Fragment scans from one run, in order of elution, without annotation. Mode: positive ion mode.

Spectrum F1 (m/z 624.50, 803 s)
         M/Z    INTENSITY
    147.0650            8
    221.0856           21
    266.9959           13
    281.0515           11
    299.0580           11
    355.0726           70
    356.0748           25
    357.0733           14
    383.1878            8
    397.0724            8
    400.9858           10
    445.2313            8
    601.2672            8
    610.1860          100
    611.1889           50
    611.3113            9
    612.1777           48
    613.1789           18
    615.3288           14
    617.2350            8
    621.3871            8
    622.4174            8

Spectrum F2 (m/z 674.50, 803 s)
         M/Z    INTENSITY
    322.7143           37
    341.0174           91
    355.0700           65
    357.0611           43
    357.2074           67
    429.0893           92
    430.0906           69
    431.0926           52
    652.2915           70
    653.3693           58
    657.2339           82
    657.3352           65
    658.2097           47
    658.2628           53
    659.2077           38
    659.3312           41
    661.3474           41
    662.4227           41
    665.2645           47
    666.2922          100
    668.2800           80
    671.3405           56

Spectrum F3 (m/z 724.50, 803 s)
         M/Z    INTENSITY
    112.8965           16
    184.0709           29
    336.6972           17
    373.1784           26
    383.1962           20
    568.4802           19
    682.4093           27
    694.3920           21
    701.2037           27
    701.4730           15
    703.3339           18
    703.5707          100
    704.5789           61
    709.3796           30
    711.2992           21
    711.4348           23
    712.3391           15
    713.3754           18
    716.4139           41
    717.3893           18
    719.3301           24
    720.5143           20

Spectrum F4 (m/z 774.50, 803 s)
         M/Z    INTENSITY
    112.8943           13
    383.1809           14
    429.0830           26
    429.2474           32
    445.2338           45
    446.2306           21
    503.1033           23
    618.4706           33
    758.2114          100
    758.5834           15
    759.2073           35
    760.2301           44
    761.2268           23
    763.1475           22
    763.5142           17
    764.5448           42
    765.1661           15
    765.2272           13
    765.4822           24
    765.5447           13
    768.5720           17
    770.5120           18

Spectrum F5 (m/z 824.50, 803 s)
         M/Z    INTENSITY
    120.0799           40
    445.2269           41
    657.2367           39
    783.9086           42
    785.5026           37
    803.2906           52
    803.4020           45
    805.2811           81
    806.5648           36
    808.5735           76
    809.4608           50
    809.5562           38
    810.0392           43
    810.3202          100
    811.4325           45
    813.5008           47
    814.3795           38
    814.4930           52
    816.2465           43
    816.8461           43
    819.5461           38
    822.4960           53

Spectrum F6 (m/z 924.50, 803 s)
         M/Z    INTENSITY
    138.0535           50
    168.0642           39
    204.0871           39
    274.0931           50
    366.1383           63
    657.2369          100
    676.4008           47
    752.3356           38
    864.2343           58
    905.4872           48
    906.5035           48
    907.4772           48
    909.0532           38
    910.5010           68
    914.1661           57
    914.5375           64
    915.8392           40
    917.5356           84
    918.5385           67
    921.4608           38
    922.3597           38
    922.7242           64

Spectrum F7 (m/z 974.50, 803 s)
         M/Z    INTENSITY
    120.0788           43
    138.0532           48
    204.0829           83
    274.0892           57
    366.1411          100
    657.2297           84
    881.4736           53
    914.1372           60
    918.0137           47
    929.9482           46
    955.4823           57
    956.5206           77
    960.1296           47
    961.5699           49
    962.4838           47
    965.0189           44
    966.3135           53
    966.4796           64
    969.5195           49
    971.9914           44
    972.2325           49
    972.4078           51

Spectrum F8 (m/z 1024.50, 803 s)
         M/Z    INTENSITY
    204.0856           45
    274.0916           57
    366.1374          100
    657.2289           75
    890.0682           38
   1005.5884           60
   1005.9399           47
   1006.5707           48
   1008.1703           47
   1009.9509           45
   1012.0377           40
   1012.4630           47
   1012.7225           50
   1012.9910           42
   1014.4830           49
   1015.1628           43
   1015.3841           44
   1016.6255           47
   1017.3436           59
   1018.2839           38
   1018.4697           40
   1019.4197           40

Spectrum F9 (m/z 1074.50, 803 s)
         M/Z    INTENSITY
    204.0870           46
    366.1422           80
    657.2322          100
    658.2272           35
   1007.5240           36
   1051.9114           78
   1052.3077           75
   1052.9302           40
   1053.1287           49
   1053.5178           50
   1054.9092           38
   1055.4926           35
   1058.2295           35
   1058.4591           35
   1060.2939           43
   1060.7535           43
   1063.0819           43
   1063.2131           36
   1064.3185           46
   1065.5125           46
   1071.1183           36
   1072.0079           34

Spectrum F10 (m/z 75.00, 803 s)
         M/Z    INTENSITY
     51.0209            4
     53.0008           11
     53.0381            5
     55.0546            3
     56.0518            3
     58.8685            7
     59.0482          100
     60.0479            7
     60.0785            9
     61.0308           16
     65.0409            3
     67.0515            7
     69.0432            9
     70.0463            3
     70.0641            3
     72.0790            5

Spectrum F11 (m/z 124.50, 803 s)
         M/Z    INTENSITY
     58.0664           46
     59.0502           34
     59.0725           18
     61.0352            7
     65.0386           18
     69.0682            6
     70.0670            6
     72.0801            6
     73.0657           22
     77.0396            8
     81.0736            6
     91.0560            8
     93.0535           13
     94.0499            7
     95.0454            6
    100.0780            8
    107.0743           10
    114.0901            9
    118.0884          100
    119.0905            8
    120.0848           11
    121.0278           12

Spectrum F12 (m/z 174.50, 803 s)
         M/Z    INTENSITY
     73.0650           36
     79.0521           22
     84.9601           47
     93.0701           41
    105.0703           22
    112.8983           26
    129.0641           29
    130.0767           38
    133.1016           27
    135.0460           45
    135.0996           39
    137.0970           21
    146.0706           32
    149.0247          100
    152.1454           26
    153.1344           23
    156.0789           28
    158.1561           34
    159.0744           23
    161.0615           40
    163.0394           32
    163.0741           22

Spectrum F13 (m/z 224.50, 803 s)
         M/Z    INTENSITY
     55.0535           45
     67.0527           64
     69.0688           24
     81.0689           50
     83.0839           28
     91.0538           19
     95.0847           69
     97.0999           23
    109.0980           30
    119.0834           20
    133.1009           36
    147.1152           30
    149.0222           73
    159.0621           22
    165.0553           23
    175.1468          100
    193.1569           77
    205.1568           51
    211.0827           26
    211.1674           38
    217.1111           23
    220.1793           22

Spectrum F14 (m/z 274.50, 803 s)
         M/Z    INTENSITY
     57.0686            3
    149.0226          100
    150.0253            9
    203.1061            3
    205.0855           11
    228.1950            3
    239.1639            4
    250.1776           10
    251.1742            4
    253.1826            3
    258.1072            4
    259.1702            4
    263.1632            4
    266.1502           32
    267.1512            5
    268.1492            3
    270.2841            4

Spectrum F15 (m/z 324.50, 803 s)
         M/Z    INTENSITY
    112.8950           12
    131.0866           33
    169.1013           11
    171.1164           19
    173.1313           13
    197.1291           15
    253.1968           48
    271.2018           16
    287.2066           17
    295.2177           11
    298.2692           11
    299.2005          100
    300.2064           19
    301.2101           18
    303.1022           12
    313.1872           16
    314.2713           12
    315.1992           23
    317.2130           46
    318.2131           14
    318.2776           14
    320.2971           39

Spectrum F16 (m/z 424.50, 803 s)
         M/Z    INTENSITY
    112.8963           19
    243.1384           16
    307.2421           19
    335.2398           21
    339.2752           16
    341.0197           15
    353.2460           64
    354.2572           18
    355.2622           15
    371.2574           47
    385.1584           16
    389.2732           46
    390.2703           14
    400.1662           14
    401.1601           23
    407.2846           38
    408.2882           20
    409.1896           19
    411.1723           16
    413.2564           15
    414.3007          100
    415.3051           31

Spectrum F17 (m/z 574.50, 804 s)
         M/Z    INTENSITY
    250.1795           31
    296.1058           32
    369.1272           35
    529.1906           45
    534.1964           52
    551.3159           31
    552.2570           34
    553.2528           48
    555.2643           73
    556.2112           39
    557.1267           39
    557.2115           39
    559.4591           61
    560.2232          100
    561.2361           64
    562.2964           39
    565.2180           39
    566.3188           44
    568.2351           34
    569.2689           49
    570.1585           34
    571.2719           44

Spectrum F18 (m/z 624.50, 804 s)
         M/Z    INTENSITY
    221.0854           25
    267.0040           13
    281.0527           17
    336.6862           10
    355.0710           90
    356.0707           31
    357.0683           18
    358.0686           12
    397.0795           12
    415.0402            9
    489.0732           13
    608.3925           11
    609.3982           13
    610.1837          100
    611.1885           63
    612.1890           44
    612.3254           12
    613.1781           30
    613.3330           28
    614.1999           15
    616.3850           11
    619.2368           10

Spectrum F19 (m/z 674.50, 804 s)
         M/Z    INTENSITY
    112.8970           36
    281.0541           31
    336.6892           44
    341.0197          100
    357.2000           40
    429.0833           88
    430.0760           32
    430.0985           35
    431.0866           39
    526.2209           38
    652.3283           48
    653.1398           56
    654.3684           32
    657.2553           35
    657.3442           64
    658.3693           32
    659.4677           38
    660.4515           32
    661.3102           73
    667.2780           33
    668.3074           65
    669.3480           92

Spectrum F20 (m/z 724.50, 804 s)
         M/Z    INTENSITY
    184.0720          100
    373.1653           99
    664.3799           54
    682.4374           48
    693.4436           37
    701.2554           46
    701.3332           71
    703.3110           37
    703.4046           68
    703.5838           59
    704.5737           68
    707.1387           37
    709.3611           37
    711.3648           59
    711.4690           50
    712.3544           87
    714.3610           31
    715.2823           47
    717.3635           56
    720.5170           35
    721.3988           56
    721.4962           38

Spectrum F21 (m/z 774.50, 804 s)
         M/Z    INTENSITY
    184.0714           23
    353.1715           48
    373.1903           24
    429.2538           31
    445.2389           81
    735.3838           30
    755.3992           26
    758.2288           90
    758.3529           30
    759.2345          100
    760.2031           68
    760.4037           34
    760.5688           38
    761.2374           23
    764.5229           57
    765.5606           26
    766.3798           50
    767.4060           34
    768.4888           30
    771.3702           25
    771.4551           72
    772.3395           26

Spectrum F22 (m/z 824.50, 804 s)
         M/Z    INTENSITY
    399.1628           29
    711.3499           32
    763.4014           36
    774.4364           29
    804.9748           41
    805.3078           36
    806.2883          100
    806.8571           26
    807.4294           37
    807.8908           34
    808.2928           49
    808.5658           92
    809.1785           28
    810.4794           34
    811.1735           34
    812.4568           26
    813.3658           40
    813.5861           26
    814.4296           36
    815.4562           30
    818.4149           30
    822.3343           38

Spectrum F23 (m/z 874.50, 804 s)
         M/Z    INTENSITY
    120.0809           40
    366.1392           51
    544.5091           42
    618.4421           45
    657.2450           43
    724.3832           62
    768.3820           64
    831.4143           48
    852.2428           43
    852.4944           61
    852.5805           41
    853.4897          100
    855.2833           44
    855.3969           49
    858.7369           83
    859.3095           49
    862.4337           52
    862.9604           73
    864.3978           59
    865.8212           44
    867.6505           49
    874.5076           69

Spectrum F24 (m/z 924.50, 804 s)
         M/Z    INTENSITY
    366.1358           65
    657.2281           73
    858.2263           60
    900.5613           55
    901.3156           71
    903.3773           57
    903.8527           71
    904.4089           47
    907.4274           59
    907.7684          100
    908.3936           88
    909.4307           60
    911.8216           85
    912.2872           83
    912.5114           60
    912.6625           55
    917.4556           48
    918.5621           96
    918.7822           67
    921.4310           74
    922.4188           65
    924.4947           60

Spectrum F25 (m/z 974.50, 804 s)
         M/Z    INTENSITY
    204.0890           78
    292.0979           52
    366.1447          100
    657.2267           71
    694.3757           73
    710.3726           53
    890.4608           64
    941.4882           73
    954.5859           78
    957.3792           71
    958.3433           93
    959.4857           71
    961.5466           67
    962.5909           81
    963.4869           52
    969.2925           95
    969.8905           60
    971.9446           81
    972.1244           55
    972.3417           71
    972.9462           62
    974.5107           62

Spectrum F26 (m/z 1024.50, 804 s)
         M/Z    INTENSITY
    204.0877           80
    366.1371          100
    657.2425          100
    864.2350           53
    975.0211           61
   1000.8841           83
   1004.6666           70
   1006.1022           57
   1007.0770           79
   1007.3848           51
   1008.0790           51
   1009.4754           61
   1010.1828           75
   1010.9631           60
   1011.6094           62
   1012.1089           60
   1013.0284           55
   1013.4847           68
   1018.0083           60
   1019.5596           67
   1020.5316           62
   1021.9377           75

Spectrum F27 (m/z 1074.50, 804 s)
         M/Z    INTENSITY
    204.0863           62
    366.1410           78
    657.2355           76
   1051.8871           42
   1052.1239           51
   1052.5139           46
   1053.1447           41
   1054.5908           56
   1055.9044           53
   1056.3296           49
   1056.5212           68
   1056.6801           68
   1057.6984           42
   1058.6249           41
   1058.9230          100
   1062.5917           51
   1062.7754           46
   1063.8496           54
   1066.0873           44
   1069.5399           44
   1070.2872           51
   1072.1108           41

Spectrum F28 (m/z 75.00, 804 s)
         M/Z    INTENSITY
     51.0221            5
     53.0028           18
     56.0495            4
     57.0666            5
     58.8703            4
     59.0504          100
     60.0505            9
     60.0825           13
     61.0369           10
     69.0461           23
     70.0635            3
     71.9483            3
     72.0452            9

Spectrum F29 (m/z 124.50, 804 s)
         M/Z    INTENSITY
     56.0487            5
     58.0639           39
     59.0479           46
     59.0708           13
     61.0298            6
     65.0372           16
     70.0627            5
     71.0730            9
     72.0787           10
     73.0640           17
     77.0365           14
     91.0511            7
     92.0501            4
     93.0657           10
    107.0710            7
    108.0773            5
    114.0886           12
    117.0665           10
    118.0852          100
    119.0858            8
    121.0273           11
    122.0963            9

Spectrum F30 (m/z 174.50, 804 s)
         M/Z    INTENSITY
     55.0535           20
     77.0371           21
     81.0693           20
     84.9577           40
    105.0683           23
    107.0501           22
    115.0570           23
    117.0678           25
    133.0630           22
    133.0984           23
    135.0429           59
    135.1077           30
    147.0904           23
    149.0234          100
    149.1072           39
    153.0956           21
    153.1244           22
    158.0958           31
    159.0768           45
    161.0932           38
    163.0377           43
    170.0979           32

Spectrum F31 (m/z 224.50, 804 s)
         M/Z    INTENSITY
     55.0530           32
     67.0543           45
     69.0681           29
     79.0520           16
     81.0692           47
     83.0859           22
     93.0697           17
     95.0848           75
    109.0994           35
    119.0828           16
    133.0997           23
    147.1168           25
    149.0226           63
    159.0646           26
    175.1482          100
    193.1595           53
    205.1571           31
    208.1684           17
    211.1672           52
    217.1077           16
    219.1743           18
    220.1819           18

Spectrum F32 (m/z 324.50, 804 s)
         M/Z    INTENSITY
    112.8979           26
    114.8927           12
    131.0858           32
    133.0967           19
    155.0972           12
    171.1184           23
    197.1335           20
    199.1646           14
    253.1981           57
    254.1961           15
    257.1856           11
    287.2086           14
    293.1833           15
    299.2004          100
    300.2102           21
    301.2171           19
    313.1832           23
    315.1976           13
    317.2081           68
    318.2207           12
    318.2784           30
    320.2997           38

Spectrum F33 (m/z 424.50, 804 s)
         M/Z    INTENSITY
    112.8925           18
    223.1329           21
    335.2403           21
    353.2452           81
    355.2558           20
    371.2598           37
    372.2557           19
    389.2651           54
    400.1581           19
    401.1533           56
    402.1608           22
    405.2584           20
    406.2939           19
    407.2792           87
    408.2794           19
    409.2018           19
    413.1715           26
    413.2479           20
    414.3000          100
    415.3004           28
    417.1576           18
    421.1631           18

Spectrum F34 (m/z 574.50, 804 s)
         M/Z    INTENSITY
    357.2755           30
    543.2379           28
    551.3064           41
    552.2468           31
    552.3371           29
    553.2705           64
    553.3930           41
    554.2139           33
    555.2524           31
    557.2310           39
    558.2172           41
    559.2802           39
    560.2448          100
    561.2549           37
    561.3392           29
    563.3282           37
    564.3264           33
    565.2399           29
    566.2369           33
    566.3948           38
    569.3137           27
    570.3181           40

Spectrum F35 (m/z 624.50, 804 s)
         M/Z    INTENSITY
    147.0663            9
    221.0852           21
    266.9976           10
    281.0562           11
    355.0702           64
    356.0709           21
    357.0713           12
    397.0883            7
    400.9823            9
    601.2086           10
    603.1864            7
    603.3525           10
    604.3672            7
    609.2736            8
    609.3177            9
    610.1919          100
    611.1860           68
    612.1866           44
    612.4165            7
    613.1844           11
    613.3204            9
    615.2836            7

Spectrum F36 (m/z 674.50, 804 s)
         M/Z    INTENSITY
    281.0414           22
    336.6969           21
    338.6870           24
    341.0222           29
    353.2514           24
    355.0719           46
    357.1937           23
    429.0902          100
    430.0885           42
    431.0919           37
    472.5617           32
    489.0264           29
    653.4144           33
    654.3701           25
    657.2341           57
    657.3217           21
    658.2570           25
    659.3082           32
    660.3674           38
    664.4080           25
    666.3008           69
    670.3674           23

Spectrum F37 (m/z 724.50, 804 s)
         M/Z    INTENSITY
    112.8967           31
    184.0726           32
    373.1803           40
    383.1779           49
    691.3812           35
    701.3082           47
    701.3922           28
    702.3925           52
    703.5778          100
    704.3936           64
    704.4805           28
    704.5688           57
    705.5861           59
    707.0161           28
    707.4228           81
    709.4100           47
    711.4163           46
    714.3740           67
    717.3927           31
    718.3481           77
    720.5003           77
    722.4423           26

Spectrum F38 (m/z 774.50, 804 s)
         M/Z    INTENSITY
    429.2577           34
    445.2336           56
    752.5165           35
    756.3320           34
    758.2090           91
    758.2421           33
    759.2236           63
    759.5473           43
    760.2289          100
    760.3804           30
    761.2140           35
    761.4555           63
    762.2283           30
    762.4691           30
    763.5006           30
    765.3699           50
    765.4747           30
    766.3736           30
    769.8883           39
    770.3743           43
    771.4211           65
    772.4217           68

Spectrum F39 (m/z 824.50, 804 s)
         M/Z    INTENSITY
    429.2727           94
    680.4099           76
    710.3853           70
    764.4630           65
    803.2879          100
    803.4240           83
    805.5659           75
    806.2849          100
    808.3540           66
    808.5623           91
    809.0669           75
    809.4308           87
    809.7091           91
    809.9505           79
    810.5845           75
    813.1954           67
    813.5096           67
    816.3235           67
    817.3945           92
    818.4351           75
    818.9684           75
    819.3403           92

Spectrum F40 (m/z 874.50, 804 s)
         M/Z    INTENSITY
    129.1035           43
    445.2308           59
    843.9048           48
    851.4861           75
    852.5692           46
    854.4369           97
    855.4009           62
    855.5477           43
    855.9932          100
    856.4520           51
    856.6704           48
    856.9432           54
    858.4384           49
    860.8915           52
    861.3300           43
    861.9029           49
    862.9175           43
    867.8086           49
    868.3726           43
    868.6467           49
    870.8463           43
    872.9086           65

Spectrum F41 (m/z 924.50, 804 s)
         M/Z    INTENSITY
    138.0538           32
    204.0865           47
    366.1381          100
    657.2284           33
    854.6710           34
    902.4326           31
    905.5021           31
    907.0015           37
    907.7291           31
    908.4344           37
    910.5358           51
    913.4036           31
    913.5875           30
    915.2128           36
    916.6436           33
    917.0500           34
    917.4861           41
    917.5800           33
    917.9263           37
    918.4295           59
    919.5699           51
    920.4962           43

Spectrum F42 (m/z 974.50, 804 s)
         M/Z    INTENSITY
    120.0818           36
    204.0880           58
    366.1406          100
    657.2320           57
    918.1658           43
    937.4781           37
    949.0079           41
    953.4642           55
    954.0892           41
    955.5623           43
    956.0331           36
    956.4967           65
    961.5951           38
    962.5260           55
    964.5820           41
    965.5424           43
    967.1700           45
    967.5117           36
    968.3111           48
    969.1902           36
    970.5745           41
    971.8354           67

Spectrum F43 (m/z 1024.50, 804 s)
         M/Z    INTENSITY
    204.0855           50
    366.1355           92
    657.2371          100
    658.2579           41
    982.8082           45
    998.2020           42
   1005.5987           62
   1006.5635           62
   1006.7108           44
   1006.9031           49
   1008.8716           46
   1009.2205           42
   1009.5536           57
   1010.1585           36
   1010.3405           59
   1012.0389           39
   1012.5336           46
   1015.3951           46
   1017.6119           38
   1017.7275           41
   1022.2458           39
   1022.6218           46

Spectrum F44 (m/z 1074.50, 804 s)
         M/Z    INTENSITY
    204.0894           60
    366.1391           89
    657.2426          100
   1050.6593           47
   1051.2666           51
   1052.1028           65
   1053.0929           79
   1053.7920           46
   1055.1245           44
   1057.3291           49
   1057.8464           48
   1059.8362           42
   1061.0768           46
   1061.5454           49
   1061.6698           48
   1063.5139           60
   1065.5333           48
   1067.2739           51
   1067.3638           42
   1067.6755           46
   1071.7585           42
   1072.4059           53

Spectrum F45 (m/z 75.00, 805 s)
         M/Z    INTENSITY
     50.0183            4
     53.0034           11
     53.0400           11
     56.0512            6
     59.0500          100
     60.0810            8
     61.0340           21
     63.9983            5
     66.0423            3
     68.0515            4
     69.0447           20
     70.0650            9

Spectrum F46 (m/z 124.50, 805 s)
         M/Z    INTENSITY
     55.0528           11
     57.0695           12
     58.0645           81
     59.0494           38
     59.0719           17
     65.0379           19
     67.0450           12
     72.0802           18
     73.0644           22
     78.0341           13
     93.0347           10
    100.0734           11
    108.0767           11
    109.0109           16
    114.0882           16
    117.0676           12
    118.0849          100
    119.0440           12
    119.0887           11
    121.0263           13
    121.0830           10
    122.0935           12

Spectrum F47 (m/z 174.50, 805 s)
         M/Z    INTENSITY
     59.0486           31
     73.0621           19
     81.0675           24
     84.9579           28
     91.0538           22
    103.0535           19
    105.0682           44
    107.0477           21
    119.0848           29
    121.0266           19
    121.0570           21
    128.0508           19
    133.0625           46
    133.0954           25
    135.0430           45
    137.0924           26
    145.0721           25
    149.0226          100
    156.0811           18
    161.0983           33
    163.0394           28
    170.0944           34

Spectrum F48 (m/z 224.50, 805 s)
         M/Z    INTENSITY
     55.0536           51
     67.0530           71
     69.0685           23
     79.0534           19
     81.0684           62
     83.0852           26
     91.0536           22
     93.0675           25
     95.0847          100
    109.1001           60
    111.0795           17
    115.0678           16
    119.0840           25
    133.0992           26
    149.0219           52
    151.1491           21
    159.0672           20
    175.1456           94
    193.1575           51
    205.1585           42
    211.1676           62
    217.1059           20

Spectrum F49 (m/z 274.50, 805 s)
         M/Z    INTENSITY
    149.0247          100
    150.0277           12
    205.0877            6
    250.1783            3
    251.1947            3
    266.1544           10
    270.2785            3

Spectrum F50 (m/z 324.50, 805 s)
         M/Z    INTENSITY
    112.8958           24
    131.0864           35
    133.0957           11
    135.0818           13
    145.1005           13
    157.1033           17
    171.1147           28
    195.1310           11
    197.1294           18
    199.1622           13
    253.1945           43
    269.1909           13
    271.2064           16
    287.1975           31
    299.2010          100
    300.2054           18
    313.1805           11
    315.1943           34
    317.1065           13
    317.2148           53
    318.2809           22
    320.2941           31

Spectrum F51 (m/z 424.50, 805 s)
         M/Z    INTENSITY
    112.8963           18
    135.0808           17
    179.1066           17
    223.1353           43
    353.2485           51
    354.2555           18
    371.2580           40
    373.2770           26
    389.2729           56
    390.2766           18
    400.1675           38
    401.1610           49
    405.2758           25
    407.1738           20
    407.2820           41
    408.2901           26
    409.1936           32
    411.1784           32
    414.3013          100
    415.2998           39
    420.2228           16
    422.2540           34

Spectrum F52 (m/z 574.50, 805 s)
         M/Z    INTENSITY
    207.0249           41
    246.7831           38
    524.2256           66
    535.1517           41
    547.2170           48
    551.2407           56
    552.2134           42
    552.3130           44
    553.2134           65
    553.2778           44
    555.2462           52
    557.2404           50
    557.3181           38
    560.2380           68
    561.2516           44
    562.3265           61
    565.2328           57
    565.3290           38
    566.3002           55
    569.2681           38
    569.3260           59
    570.3043          100

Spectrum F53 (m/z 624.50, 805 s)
         M/Z    INTENSITY
    221.0814           26
    262.7598            9
    281.0484           21
    334.7050            9
    355.0693           81
    356.0751           26
    357.0615           17
    397.0870           11
    602.3694           20
    603.1935           11
    607.2968           19
    608.2332           11
    610.1826          100
    610.3158           11
    611.1862           66
    612.1885           47
    612.4188           10
    613.1793           23
    613.2990           13
    614.1856           15
    614.3544           10
    616.3425            9

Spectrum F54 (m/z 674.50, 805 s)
         M/Z    INTENSITY
    204.0856           36
    341.0190           76
    355.0715           33
    357.0733           39
    357.2036           54
    429.0855          100
    578.2297           44
    635.3625           35
    653.3754           73
    654.3100           41
    655.3870           44
    657.2361           59
    657.3282           97
    659.3101           38
    662.4163           70
    663.3936           33
    664.4007           41
    666.2804           77
    667.3566           80
    669.3693           71
    670.3306           59
    672.3638           41

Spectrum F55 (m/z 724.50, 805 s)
         M/Z    INTENSITY
    112.8962           19
    184.0733           49
    373.1837           35
    374.1842           21
    430.6609           25
    484.5493           19
    701.3743           27
    702.3915           51
    703.2037           34
    703.3651           51
    703.5753          100
    704.3680           22
    704.5918           48
    705.4270           29
    705.5717           22
    709.3805           22
    710.3448           29
    714.2560           23
    718.3654           29
    719.3450           45
    720.5045           54
    722.4998           26

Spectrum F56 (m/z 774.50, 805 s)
         M/Z    INTENSITY
    371.1280           30
    429.2698           31
    445.2371           54
    469.2777           28
    503.0961           25
    634.4049           27
    751.4307           27
    752.4616           43
    756.3132           35
    757.3488           70
    758.2217          100
    758.5377           25
    759.2256           94
    759.4818           27
    760.2206           53
    760.2573           27
    761.2169           43
    762.2046           35
    764.5411           33
    765.5222           39
    767.5827           31
    771.4111           37

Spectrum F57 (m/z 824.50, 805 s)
         M/Z    INTENSITY
    159.0903           46
    204.0877           50
    274.0910           58
    366.1347           65
    502.2658           56
    654.3997           52
    687.3921           53
    704.3804           54
    797.5143           57
    802.4033           51
    803.3220           83
    805.2611           61
    806.8538           51
    808.1604           58
    808.5345          100
    810.4640           48
    811.6505           71
    812.3145           58
    815.4584           75
    815.7513           71
    817.4221           77
    822.3044           72

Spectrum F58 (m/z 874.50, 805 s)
         M/Z    INTENSITY
    445.2305           51
    784.4237           50
    825.4227           72
    826.4263           56
    832.5312           87
    853.5941           71
    855.3668           47
    856.5555           89
    857.4871           92
    857.5642           52
    858.2634           68
    859.4539           50
    861.1434           47
    861.8066           47
    862.5353           47
    864.1031           50
    864.9288           52
    865.4691           50
    867.4974           63
    870.9406           47
    871.4441          100
    874.5104           71

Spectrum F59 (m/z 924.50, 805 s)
         M/Z    INTENSITY
    204.0861          100
    274.0928           58
    366.1345           78
    657.2360           65
    692.3947           48
    840.4587           52
    897.6232           58
    898.4907           46
    903.2902           46
    907.5681           65
    908.0198           50
    909.4383           55
    909.6214           48
    910.1987           46
    911.4019           61
    911.9395           54
    912.7853           47
    913.4670           46
    915.7018           51
    918.4240           55
    918.5253           53
    921.5048           63

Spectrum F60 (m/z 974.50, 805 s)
         M/Z    INTENSITY
    204.0887           64
    274.0931           52
    366.1429          100
    657.2396           93
    942.5521           47
    951.7864           46
    960.4062           55
    961.5798           76
    962.0572           62
    962.5655           54
    964.5776           50
    965.3799           52
    968.0178           48
    968.6600           48
    968.8549           56
    969.3437           50
    970.5875           44
    970.7944           68
    971.3336           48
    971.9106           58
    972.2228           92
    972.6167           52

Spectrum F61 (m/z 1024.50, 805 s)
         M/Z    INTENSITY
    204.0866           65
    274.0920           39
    366.1431           58
    629.2932           48
    657.2290          100
    658.2363           45
   1000.9011           37
   1005.4824           37
   1005.5855           44
   1006.0311           37
   1007.5887           40
   1007.7666           43
   1008.5416           33
   1009.8107           37
   1011.6218           33
   1012.3505           34
   1012.9226           43
   1014.1652           59
   1016.4942           36
   1016.9893           37
   1018.7819           44
   1021.4622           40

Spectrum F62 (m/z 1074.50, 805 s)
         M/Z    INTENSITY
    204.0883           60
    366.1378          100
    657.2429           80
    990.0368           44
   1051.8879           44
   1052.0973           68
   1053.1163           39
   1055.7323           38
   1056.6959           59
   1057.0897           56
   1057.3416           42
   1057.5101           60
   1059.4773           97
   1059.6809           38
   1059.8844           39
   1060.2987           42
   1060.8455           42
   1063.2683           74
   1064.7148           49
   1068.1639           39
   1068.8344           58
   1070.3126           55

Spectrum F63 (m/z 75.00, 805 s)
         M/Z    INTENSITY
     53.0024           16
     53.0366            5
     54.0038           10
     55.0455            4
     56.0494            8
     58.0298            4
     59.0483          100
     60.0440           13
     60.0798           11
     61.0315           14
     63.9949            4
     69.0441           12
     70.0646            3
     72.0420            5
     72.0789            6
     73.0642            8

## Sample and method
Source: Homo sapiens
MS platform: TripleTOF 5600+
Sample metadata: clinical group: NASH without carcinoma; method: SWATH positive mode; material: serum
Study: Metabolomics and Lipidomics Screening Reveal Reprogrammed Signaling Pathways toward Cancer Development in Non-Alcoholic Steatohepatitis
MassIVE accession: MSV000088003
